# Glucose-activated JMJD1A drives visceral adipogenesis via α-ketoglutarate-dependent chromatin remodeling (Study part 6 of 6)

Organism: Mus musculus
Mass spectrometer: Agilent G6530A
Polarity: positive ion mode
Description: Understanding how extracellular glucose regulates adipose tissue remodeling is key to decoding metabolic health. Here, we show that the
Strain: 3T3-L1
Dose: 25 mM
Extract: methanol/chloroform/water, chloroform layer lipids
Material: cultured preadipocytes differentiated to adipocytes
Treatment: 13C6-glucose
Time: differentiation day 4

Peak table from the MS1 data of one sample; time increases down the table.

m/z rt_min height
437.345 18.36 3.3e2
401.291 18.36 3.3e2
281.209 18.37 4.0e2
141.113 18.37 3.1e2
668.626 18.37 2.8e2
130.159 18.38 1.0e3
419.318 18.38 3.7e2
167.108 18.38 3.0e2
144.104 18.38 2.9e2
102.127 18.39 5.4e2
269.216 18.39 4.7e2
320.203 18.39 3.3e2
169.085 18.40 4.5e2
139.115 18.40 2.9e2
115.076 18.41 3.3e2
434.248 18.41 3.3e2
158.963 18.41 2.8e2
101.071 18.42 3.5e2
163.134 18.43 3.8e2
205.073 18.43 3.1e2
188.128 18.45 5.3e2
183.086 18.45 4.3e2
311.308 18.45 2.9e2
424.265 18.46 5.1e2
143.115 18.46 2.9e2
958.878 18.48 2.9e2
472.430 18.49 3.2e2
850.785 18.49 3.1e2
165.076 18.50 4.4e2
109.101 18.51 4.8e2
253.210 18.51 3.1e2
252.190 18.52 6.3e2
183.088 18.52 5.3e2
448.287 18.52 4.7e2
281.214 18.52 4.3e2
297.243 18.52 4.2e2
283.266 18.52 3.3e2
876.801 18.52 3.1e2
269.244 18.52 2.9e2
924.014 18.53 4.0e2
114.091 18.53 2.9e2
117.095 18.53 2.8e2
854.059 18.55 4.3e2
202.143 18.55 4.3e2
150.026 18.57 6.4e2
241.177 18.57 4.2e2
255.232 18.57 4.1e2
101.068 18.57 3.2e2
424.259 18.58 6.3e2
339.342 18.58 5.4e2
347.245 18.59 3.2e2
130.157 18.60 1.1e3
209.199 18.60 7.1e2
172.096 18.60 3.4e2
311.311 18.60 3.2e2
115.076 18.61 3.6e2
133.087 18.61 3.1e2
537.523 18.62 5.1e2
163.134 18.62 3.9e2
472.437 18.62 3.4e2
924.013 18.62 3.0e2
300.251 18.63 3.3e2
107.071 18.63 3.3e2
209.202 18.64 7.1e2
155.108 18.64 3.5e2
165.079 18.64 3.1e2
848.767 18.64 2.9e2
838.813 18.66 3.4e2
565.554 18.67 9.5e2
419.314 18.67 3.7e2
347.241 18.67 2.9e2
127.113 18.68 3.8e2
253.214 18.69 3.9e2
362.340 18.69 2.8e2
128.107 18.70 4.4e2
144.104 18.70 3.4e2
235.168 18.70 2.9e2
194.118 18.71 7.8e2
117.090 18.71 3.2e2
175.158 18.71 3.0e2
172.147 18.72 9.5e2
209.199 18.72 6.7e2
739.045 18.72 2.9e2
864.829 18.73 9.0e2
591.569 18.73 5.3e2
155.072 18.73 4.0e2
253.209 18.73 3.3e2
205.070 18.73 3.2e2
168.122 18.73 3.1e2
127.081 18.73 3.1e2
123.053 18.73 2.8e2
563.538 18.74 4.4e2
281.210 18.76 4.0e2
165.073 18.77 3.8e2
129.055 18.77 3.5e2
401.289 18.78 4.4e2
122.097 18.79 5.8e2
168.036 18.79 4.2e2
284.294 18.79 4.2e2
280.161 18.80 4.9e2
